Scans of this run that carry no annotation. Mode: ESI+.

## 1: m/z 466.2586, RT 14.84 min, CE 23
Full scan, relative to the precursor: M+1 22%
"m/z (Th)","abundance"
"431.7325","71"
"381.1675","100"
"228.9709","76"
"224.8987","67"
"131.9393","69"
"107.9670","83"

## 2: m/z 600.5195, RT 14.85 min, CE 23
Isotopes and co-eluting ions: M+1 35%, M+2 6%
"m/z (Th)","abundance"
"521.9153","34"
"383.8590","30"
"228.9698","100"
"133.0861","43"
"127.0239","37"
"89.0598","40"

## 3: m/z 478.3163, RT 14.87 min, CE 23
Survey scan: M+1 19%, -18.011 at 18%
"m/z (Th)","abundance"
"469.7066","53"
"325.3116","54"
"228.9740","100"
"228.9595","90"
"227.8508","61"
"213.9873","51"
"190.8734","50"
"141.9696","59"
"112.0497","45"

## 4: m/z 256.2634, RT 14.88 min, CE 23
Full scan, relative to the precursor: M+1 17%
"m/z (Th)","abundance"
"256.2633","100"

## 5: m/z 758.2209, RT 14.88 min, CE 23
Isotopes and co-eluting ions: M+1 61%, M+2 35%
"m/z (Th)","abundance"
"758.2214","9"
"503.1069","81"
"489.0536","9"
"429.0880","71"
"415.0363","44"
"363.1151","7"
"359.0278","44"
"355.0692","48"
"341.0189","22"
"299.0614","100"
"295.1034","14"
"281.0505","60"
"239.0950","26"
"228.9658","9"
"221.0852","26"
"202.0891","9"
"167.0559","12"
"149.0450","17"

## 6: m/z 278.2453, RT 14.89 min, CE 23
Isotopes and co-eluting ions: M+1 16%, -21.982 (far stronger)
"m/z (Th)","abundance"
"278.2453","100"
"243.8205","10"
"228.9708","15"
"227.2054","11"
"222.9257","9"
"202.0893","15"
"113.9689","9"

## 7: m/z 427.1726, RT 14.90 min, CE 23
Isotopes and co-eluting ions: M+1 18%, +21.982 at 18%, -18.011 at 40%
"m/z (Th)","abundance"
"427.1725","100"
"273.0740","2"
"192.9724","2"
"191.9617","2"
"184.1778","2"
"154.8021","1"
"81.0699","3"
"59.9778","2"
"57.9910","2"

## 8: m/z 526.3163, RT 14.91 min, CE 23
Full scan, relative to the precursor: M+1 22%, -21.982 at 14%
"m/z (Th)","abundance"
"468.9743","10"
"441.2251","100"
"391.1236","10"
"327.2008","13"
"326.2325","10"
"202.0893","22"
"146.1633","11"
"107.9668","19"
"57.0316","10"

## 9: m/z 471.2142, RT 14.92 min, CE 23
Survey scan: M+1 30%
"m/z (Th)","abundance"
"471.2138","100"
"462.7225","2"
"426.2143","2"
"342.6961","2"
"316.1315","2"
"237.1333","3"
"228.9675","2"
"106.9641","1"

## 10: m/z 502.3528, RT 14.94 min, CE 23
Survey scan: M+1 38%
"m/z (Th)","abundance"
"305.6751","38"
"299.0621","71"
"281.0512","47"
"228.9643","100"
"161.8488","35"
"62.0055","42"

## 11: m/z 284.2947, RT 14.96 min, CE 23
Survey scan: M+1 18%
"m/z (Th)","abundance"
"284.2944","100"

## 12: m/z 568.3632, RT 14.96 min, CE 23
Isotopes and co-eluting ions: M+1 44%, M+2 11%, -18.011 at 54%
"m/z (Th)","abundance"
"483.2726","100"
"437.1257","22"
"389.7319","18"
"228.9709","28"
"202.0892","35"
"189.1795","20"
"111.0189","19"
"97.1196","17"

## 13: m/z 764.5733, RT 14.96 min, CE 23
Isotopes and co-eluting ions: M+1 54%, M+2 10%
"m/z (Th)","abundance"
"700.6253","3"
"663.4509","22"
"656.3820","3"
"607.3910","13"
"228.9637","3"
"202.0892","5"
"179.7939","3"
"102.1277","100"
"85.1013","5"

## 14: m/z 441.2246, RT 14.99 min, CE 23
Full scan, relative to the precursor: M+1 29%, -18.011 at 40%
"m/z (Th)","abundance"
"441.2979","6"
"441.2243","100"
"441.1904","5"

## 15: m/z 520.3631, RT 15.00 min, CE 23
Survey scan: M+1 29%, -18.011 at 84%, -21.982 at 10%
"m/z (Th)","abundance"
"488.2837","14"
"444.3342","15"
"405.3510","14"
"228.9668","32"
"202.0777","100"
"172.7983","12"
"158.1412","11"

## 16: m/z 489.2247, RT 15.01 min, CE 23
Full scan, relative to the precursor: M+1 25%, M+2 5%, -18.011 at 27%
"m/z (Th)","abundance"
"489.2251","100"
"433.2515","2"
"377.1868","1"
"234.2729","1"
"228.9655","1"
"202.0780","3"
"101.8938","1"
"89.8868","1"

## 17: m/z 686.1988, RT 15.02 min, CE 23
"m/z (Th)","abundance"
"686.2025","23"
"616.2461","8"
"431.0873","100"
"430.0906","31"
"429.0893","52"
"361.0273","14"
"359.0276","14"
"357.0680","37"
"356.0703","16"
"355.0697","22"
"343.0173","9"
"299.0605","11"
"241.0927","9"
"239.0955","8"
"228.9702","7"
"228.9571","8"
"221.0849","16"
"202.0781","38"

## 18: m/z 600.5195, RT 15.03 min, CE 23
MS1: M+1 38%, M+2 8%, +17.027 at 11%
"m/z (Th)","abundance"
"473.5671","16"
"329.8120","18"
"329.2251","16"
"281.2107","16"
"228.9615","18"
"203.0814","26"
"202.0778","100"
"193.1298","18"

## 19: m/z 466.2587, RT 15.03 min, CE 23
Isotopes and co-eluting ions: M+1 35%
"m/z (Th)","abundance"
"466.2599","15"
"394.8886","14"
"388.2849","13"
"384.4638","14"
"381.1685","18"
"370.4119","14"
"299.6979","13"
"228.9680","33"
"203.0826","23"
"202.0780","100"
"181.8611","15"
"181.0933","13"
"107.9668","15"

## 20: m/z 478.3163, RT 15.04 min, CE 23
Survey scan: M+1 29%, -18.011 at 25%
"m/z (Th)","abundance"
"245.0351","80"
"228.9723","80"
"228.9610","100"
"161.2106","73"
"147.1559","78"
"59.0653","77"

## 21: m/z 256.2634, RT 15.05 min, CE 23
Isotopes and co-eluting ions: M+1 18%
"m/z (Th)","abundance"
"256.2632","100"

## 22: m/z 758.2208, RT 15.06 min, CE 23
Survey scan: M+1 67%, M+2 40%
"m/z (Th)","abundance"
"758.2183","10"
"624.2329","5"
"503.1081","55"
"429.0881","72"
"415.0361","47"
"359.0287","37"
"355.0707","43"
"341.0190","15"
"299.0617","100"
"295.1024","9"
"281.0511","50"
"239.0951","19"
"228.9598","11"
"225.0441","10"
"221.0846","25"
"184.0731","7"
"167.0561","8"
"149.0452","16"

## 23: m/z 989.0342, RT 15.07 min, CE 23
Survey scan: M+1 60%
"m/z (Th)","abundance"
"232.4922","83"
"171.4285","100"
"121.2535","87"
"108.2147","87"

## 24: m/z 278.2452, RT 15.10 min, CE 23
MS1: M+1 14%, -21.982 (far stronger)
"m/z (Th)","abundance"
"278.2451","100"
"212.1261","12"
"168.9629","11"
"115.1467","12"
"112.1509","12"
"73.0631","13"

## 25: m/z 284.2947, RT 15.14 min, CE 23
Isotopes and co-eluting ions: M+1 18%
"m/z (Th)","abundance"
"284.2945","100"

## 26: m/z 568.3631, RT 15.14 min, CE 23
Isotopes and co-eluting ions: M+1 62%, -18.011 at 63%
"m/z (Th)","abundance"
"483.2703","100"
"386.9547","17"
"385.8061","16"
"166.8556","20"
"164.8829","15"
"140.1016","17"
"138.1785","17"
"114.1188","15"
"99.8999","16"

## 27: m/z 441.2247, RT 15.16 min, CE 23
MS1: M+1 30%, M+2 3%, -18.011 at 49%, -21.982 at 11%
"m/z (Th)","abundance"
"441.2979","5"
"441.2243","100"

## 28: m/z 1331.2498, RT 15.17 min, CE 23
"m/z (Th)","abundance"
"884.3804","71"
"785.1870","81"
"569.4630","82"
"228.8013","79"
"192.7808","73"
"191.1799","69"
"182.1994","68"
"165.9465","74"
"163.1481","100"
"143.0051","71"

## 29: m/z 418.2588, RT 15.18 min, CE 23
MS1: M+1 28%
"m/z (Th)","abundance"
"386.0456","55"
"228.9668","100"
"228.2606","46"
"202.0894","98"
"192.8826","45"
"162.8497","51"
"161.9845","51"
"108.1208","40"
"65.0315","46"

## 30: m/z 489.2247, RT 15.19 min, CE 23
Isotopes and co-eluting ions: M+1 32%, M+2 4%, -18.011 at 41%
"m/z (Th)","abundance"
"489.2248","100"
"433.2508","2"
"377.1885","1"
"356.7543","1"
"228.9630","1"

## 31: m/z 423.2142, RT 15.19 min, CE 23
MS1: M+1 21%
"m/z (Th)","abundance"
"423.2138","100"
"228.9655","1"
"133.0860","1"
"89.0597","1"
"80.8691","1"
"66.8892","1"

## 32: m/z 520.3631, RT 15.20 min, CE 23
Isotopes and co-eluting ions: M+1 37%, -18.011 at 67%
"m/z (Th)","abundance"
"251.8919","35"
"228.9646","100"
"202.0894","53"

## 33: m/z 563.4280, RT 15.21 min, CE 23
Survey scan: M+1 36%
"m/z (Th)","abundance"
"563.4276","100"
"397.3319","1"

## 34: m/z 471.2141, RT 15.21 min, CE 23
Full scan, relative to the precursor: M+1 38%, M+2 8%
"m/z (Th)","abundance"
"471.2140","100"
"465.7549","2"
"376.0729","1"
"237.1336","3"
"230.0246","2"
"228.9652","4"
"186.1430","2"
"129.0067","2"

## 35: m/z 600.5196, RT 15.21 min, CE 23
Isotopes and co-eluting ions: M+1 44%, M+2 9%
"m/z (Th)","abundance"
"415.2537","100"
"275.0570","71"
"257.7757","68"
"89.9758","75"
"89.0596","79"

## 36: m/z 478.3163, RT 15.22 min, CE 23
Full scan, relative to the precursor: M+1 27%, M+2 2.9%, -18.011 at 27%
"m/z (Th)","abundance"
"228.9633","100"
"169.9711","47"
"145.1041","49"
"142.1868","57"
"58.9693","51"

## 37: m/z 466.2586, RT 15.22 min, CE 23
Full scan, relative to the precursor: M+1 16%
"m/z (Th)","abundance"
"381.1663","54"
"332.3466","51"
"269.9252","40"
"228.9708","100"
"228.9573","73"
"129.0933","41"
"107.9668","57"
"89.9222","50"
"54.9974","49"

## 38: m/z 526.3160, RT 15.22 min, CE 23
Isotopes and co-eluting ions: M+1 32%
"m/z (Th)","abundance"
"441.2250","100"
"439.4425","9"
"425.2861","9"
"368.0382","9"
"362.8161","9"
"327.2026","18"
"133.0853","9"
"107.9672","22"
"95.0570","9"
"74.9762","10"
"65.9668","8"

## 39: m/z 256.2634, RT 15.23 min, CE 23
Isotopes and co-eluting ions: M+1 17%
"m/z (Th)","abundance"
"256.2632","100"

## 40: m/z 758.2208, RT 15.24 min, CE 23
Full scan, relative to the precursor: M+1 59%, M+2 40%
"m/z (Th)","abundance"
"758.2182","10"
"503.1071","66"
"465.9176","6"
"463.8879","5"
"429.0880","68"
"415.0359","46"
"359.0279","33"
"355.0699","48"
"341.0184","18"
"299.0615","100"
"295.1032","6"
"281.0509","51"
"239.0957","17"
"228.9698","12"
"225.0437","9"
"221.0847","17"
"167.0559","5"
"149.0450","13"

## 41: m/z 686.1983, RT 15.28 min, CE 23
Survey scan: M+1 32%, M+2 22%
"m/z (Th)","abundance"
"686.1981","19"
"644.5859","9"
"574.6426","10"
"431.0868","100"
"430.0884","42"
"429.0892","66"
"374.2842","8"
"361.0264","25"
"360.0298","14"
"359.0290","24"
"357.0682","48"
"356.0711","22"
"355.0695","43"
"343.0170","10"
"239.0951","19"
"221.0850","13"
"203.0829","11"
"202.0780","53"

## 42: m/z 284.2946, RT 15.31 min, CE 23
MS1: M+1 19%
"m/z (Th)","abundance"
"284.2945","100"

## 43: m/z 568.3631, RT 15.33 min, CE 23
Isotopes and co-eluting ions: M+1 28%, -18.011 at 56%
"m/z (Th)","abundance"
"512.9144","14"
"510.5659","14"
"483.2714","100"
"451.2565","14"
"442.1193","13"
"243.9005","15"
"228.9618","31"
"220.9657","16"
"123.1269","15"

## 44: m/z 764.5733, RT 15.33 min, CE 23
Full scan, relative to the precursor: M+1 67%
"m/z (Th)","abundance"
"663.4529","19"
"607.3910","14"
"551.3292","3"
"184.0747","3"
"102.1277","100"
"85.1013","4"

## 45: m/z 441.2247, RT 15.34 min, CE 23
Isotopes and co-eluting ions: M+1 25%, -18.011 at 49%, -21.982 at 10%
"m/z (Th)","abundance"
"441.2980","4"
"441.2244","100"
"441.1911","5"

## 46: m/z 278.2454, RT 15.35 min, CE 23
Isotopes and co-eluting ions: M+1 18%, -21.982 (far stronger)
"m/z (Th)","abundance"
"278.2455","100"
"228.9704","9"
"72.9337","9"
"66.9155","12"

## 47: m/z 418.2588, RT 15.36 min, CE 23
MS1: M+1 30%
"m/z (Th)","abundance"
"228.9647","100"
"68.9988","45"
"67.0485","35"
"52.9877","33"

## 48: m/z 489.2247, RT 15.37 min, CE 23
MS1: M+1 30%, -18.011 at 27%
"m/z (Th)","abundance"
"489.2249","100"
"433.2511","2"
"400.9855","1"
"377.1882","1"
"337.1630","1"
"282.7101","1"
"202.0894","1"

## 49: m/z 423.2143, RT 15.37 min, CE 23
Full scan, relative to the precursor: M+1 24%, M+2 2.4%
"m/z (Th)","abundance"
"423.2139","100"
"363.2705","1"
"336.8465","1"
"303.8250","1"
"228.9648","1"
"119.8667","1"

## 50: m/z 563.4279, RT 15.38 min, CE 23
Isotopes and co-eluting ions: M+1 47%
"m/z (Th)","abundance"
"563.4276","100"
"228.9689","1"

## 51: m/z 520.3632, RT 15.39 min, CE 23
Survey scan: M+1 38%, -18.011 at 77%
"m/z (Th)","abundance"
"515.2044","56"
"393.1204","52"
"331.2786","50"
"228.9708","100"
"228.9577","70"
"159.8331","55"
"104.8656","55"
"87.9260","48"

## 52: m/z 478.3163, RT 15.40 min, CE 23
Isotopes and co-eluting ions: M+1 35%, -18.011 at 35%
"m/z (Th)","abundance"
"247.0627","65"
"228.9708","100"
"224.7625","63"
"201.0707","64"
"67.0959","59"

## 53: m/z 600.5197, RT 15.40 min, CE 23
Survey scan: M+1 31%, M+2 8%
"m/z (Th)","abundance"
"539.7327","66"
"445.4466","58"
"251.3167","62"
"241.8762","69"
"228.9628","84"
"133.0860","100"
"89.0597","93"

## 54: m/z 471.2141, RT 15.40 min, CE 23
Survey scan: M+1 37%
"m/z (Th)","abundance"
"471.2137","100"
"420.1577","2"
"388.2842","2"
"240.2251","2"
"237.1335","3"
"221.0987","2"
"201.8347","1"
"144.1458","2"
"126.1629","2"
"99.8934","1"

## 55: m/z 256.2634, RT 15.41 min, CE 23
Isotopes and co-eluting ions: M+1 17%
"m/z (Th)","abundance"
"256.2631","100"

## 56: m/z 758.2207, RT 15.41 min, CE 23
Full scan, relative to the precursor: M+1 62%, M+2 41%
"m/z (Th)","abundance"
"758.2206","7"
"503.1072","68"
"429.0889","70"
"415.0359","49"
"359.0279","44"
"355.0696","52"
"341.1103","7"
"341.0190","17"
"299.0614","100"
"295.1037","7"
"281.0512","42"
"239.0949","22"
"225.0433","8"
"221.0839","24"
"184.0735","9"
"167.0560","8"
"149.0451","15"
"91.0679","5"

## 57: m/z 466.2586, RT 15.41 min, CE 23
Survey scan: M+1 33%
"m/z (Th)","abundance"
"381.1674","100"
"228.9731","53"
"228.9609","90"
"107.9673","48"

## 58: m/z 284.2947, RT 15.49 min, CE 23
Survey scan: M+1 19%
"m/z (Th)","abundance"
"284.2945","100"

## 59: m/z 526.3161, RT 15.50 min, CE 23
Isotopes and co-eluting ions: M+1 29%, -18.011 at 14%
"m/z (Th)","abundance"
"441.2233","100"
"327.2013","18"
"263.1142","9"
"202.0893","15"
"191.1687","8"
"174.9567","9"
"107.9669","17"
"89.0601","15"

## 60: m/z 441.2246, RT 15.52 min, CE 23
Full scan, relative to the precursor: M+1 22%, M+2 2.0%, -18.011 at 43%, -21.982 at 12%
"m/z (Th)","abundance"
"441.2247","100"
"202.0779","1"

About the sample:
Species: Homo sapiens
Instrument: Thermo Orbitrap Exploris 240
Material: cultured fibroblast cells
Time: 72 hours post infection
Strain: HFF-hTERT fibroblasts
Treatment: mock infection
Run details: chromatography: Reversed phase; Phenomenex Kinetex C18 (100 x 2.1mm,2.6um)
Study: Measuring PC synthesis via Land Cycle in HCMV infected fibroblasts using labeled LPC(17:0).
